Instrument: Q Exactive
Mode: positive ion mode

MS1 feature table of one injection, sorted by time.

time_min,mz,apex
1.69,717.526,1.0e5
1.69,756.585,9.0e4
1.72,522.356,3.4e5
1.72,272.222,1.9e5
1.72,239.128,1.1e5
1.72,358.368,9.5e4
1.72,123.080,8.3e4
1.74,296.131,2.8e5
1.74,254.211,1.6e5
1.74,242.175,1.4e5
1.74,217.107,1.4e5
1.77,496.340,4.3e5
1.77,251.185,3.1e5
1.77,230.211,2.3e5
1.77,238.092,1.9e5
1.77,163.133,1.1e5
1.77,207.159,1.0e5
1.77,85.394,7.9e4
1.79,393.159,2.1e5
1.79,352.132,1.7e5
1.79,297.217,1.1e5
1.79,257.222,8.2e4
1.79,324.228,7.6e4
1.79,312.114,6.4e4
1.79,90.091,6.2e4
1.79,295.211,5.1e4
1.82,216.196,1.5e5
1.82,220.133,5.3e4
1.84,258.206,8.2e4
1.84,313.176,7.7e4
1.84,476.306,6.7e4
1.87,87.623,2.8e5
1.87,161.046,8.8e4
1.87,777.557,7.8e4
1.87,84.731,6.9e4
1.87,743.541,6.5e4
1.87,870.692,6.0e4
1.87,868.675,5.7e4
1.87,432.280,5.6e4
1.87,889.577,5.5e4
1.87,300.289,5.0e4
1.89,309.126,8.0e4
1.89,162.039,7.5e4
1.89,272.185,6.1e4
1.92,343.295,8.7e4
1.92,163.148,7.5e4
1.92,388.254,5.7e4
1.92,802.666,5.5e4
1.92,774.540,4.8e4
1.94,815.693,1.2e5
1.94,371.315,6.8e4
1.94,785.651,5.3e4
1.94,193.134,4.9e4
1.94,225.135,3.9e4
1.97,228.123,6.1e4
1.97,175.090,4.3e4
1.99,787.664,9.0e4
1.99,722.595,5.5e4
1.99,191.143,4.3e4
2.07,164.144,9.4e4
2.07,286.249,8.9e4
2.07,702.539,8.0e4
2.07,344.227,6.8e4
2.07,383.217,6.0e4
2.07,240.196,5.4e4
2.07,242.211,4.0e4
2.10,763.530,5.4e4
2.10,537.166,5.4e4
2.10,207.018,5.1e4
2.10,231.143,4.3e4
2.12,81.505,7.8e4
2.15,198.185,1.6e5
2.15,214.180,1.4e5
2.15,274.274,1.2e5
2.15,648.628,8.3e4
2.15,738.543,4.5e4
2.15,86.060,4.3e4
2.17,239.212,7.2e4
2.17,903.398,5.2e4
2.20,184.170,4.1e4
2.22,500.142,1.5e5
2.22,180.175,1.0e5
2.25,484.147,7.7e4
2.25,556.442,5.5e4
2.25,269.099,5.3e4
2.25,149.060,4.8e4
2.27,302.196,1.4e5
2.27,213.168,5.1e4
2.27,277.199,5.0e4
2.27,468.390,4.1e4
2.32,247.088,5.2e4
2.32,285.094,3.9e4
2.35,423.129,4.5e5
2.35,457.147,2.2e5
2.35,401.247,6.1e4
2.38,523.206,3.0e5
2.38,465.152,1.6e5
2.38,243.207,1.0e5
2.38,539.201,9.7e4
2.38,200.165,8.6e4
